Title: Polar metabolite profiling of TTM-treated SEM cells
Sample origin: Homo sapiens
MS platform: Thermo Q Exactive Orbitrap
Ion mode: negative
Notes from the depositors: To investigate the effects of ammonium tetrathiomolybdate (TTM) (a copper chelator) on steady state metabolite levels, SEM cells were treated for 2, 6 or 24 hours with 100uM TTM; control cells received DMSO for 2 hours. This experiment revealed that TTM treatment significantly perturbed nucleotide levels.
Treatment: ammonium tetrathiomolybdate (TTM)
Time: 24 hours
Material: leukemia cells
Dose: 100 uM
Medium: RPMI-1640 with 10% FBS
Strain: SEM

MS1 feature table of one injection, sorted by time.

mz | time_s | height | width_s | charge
193.007 | 452 | 3.6e5 | 7 | -
337.067 | 452 | 3.3e5 | 13 | -
229.035 | 453 | 2.5e6 | 17 | -
333.082 | 453 | 1.1e6 | 26 | -
283.045 | 453 | 4.8e5 | 14 | -
593.957 | 453 | 3.5e5 | 17 | -
139.003 | 453 | 2.9e5 | 15 | -
191.032 | 453 | 2.8e5 | 17 | -
262.056 | 455 | 1.7e6 | 20 | -
320.042 | 455 | 1.7e6 | 20 | -
419.034 | 455 | 8.7e5 | 20 | -
296.012 | 455 | 7.0e5 | 20 | -
375.074 | 455 | 6.7e5 | 31 | -
299.040 | 455 | 6.5e5 | 23 | -
400.035 | 455 | 6.0e5 | 13 | -
142.051 | 455 | 5.7e5 | 18 | -
220.046 | 455 | 5.1e5 | 32 | -
242.028 | 455 | 4.5e5 | 13 | -
181.014 | 455 | 4.1e5 | 23 | -
241.035 | 455 | 3.5e5 | 17 | -
157.050 | 455 | 2.7e5 | 8 | -
329.032 | 456 | 1.7e6 | 16 | -
274.024 | 456 | 1.2e6 | 22 | -
391.079 | 456 | 9.9e5 | 10 | -
232.063 | 456 | 8.9e5 | 14 | -
319.047 | 456 | 8.5e5 | 22 | -
328.035 | 456 | 5.0e5 | 12 | -
272.077 | 456 | 4.9e5 | 13 | -
392.063 | 456 | 4.4e5 | 13 | -
301.084 | 456 | 4.2e5 | 13 | -
340.034 | 456 | 3.7e5 | 17 | -
351.093 | 456 | 3.5e5 | 17 | -
330.082 | 456 | 3.3e5 | 13 | -
109.040 | 456 | 2.8e5 | 9 | -
157.087 | 456 | 2.8e5 | 10 | -
323.061 | 457 | 2.9e6 | 29 | -
303.051 | 457 | 2.0e6 | 17 | -
80.965 | 457 | 1.1e6 | 66 | -
230.066 | 457 | 8.1e5 | 22 | -
276.072 | 457 | 6.6e5 | 31 | -
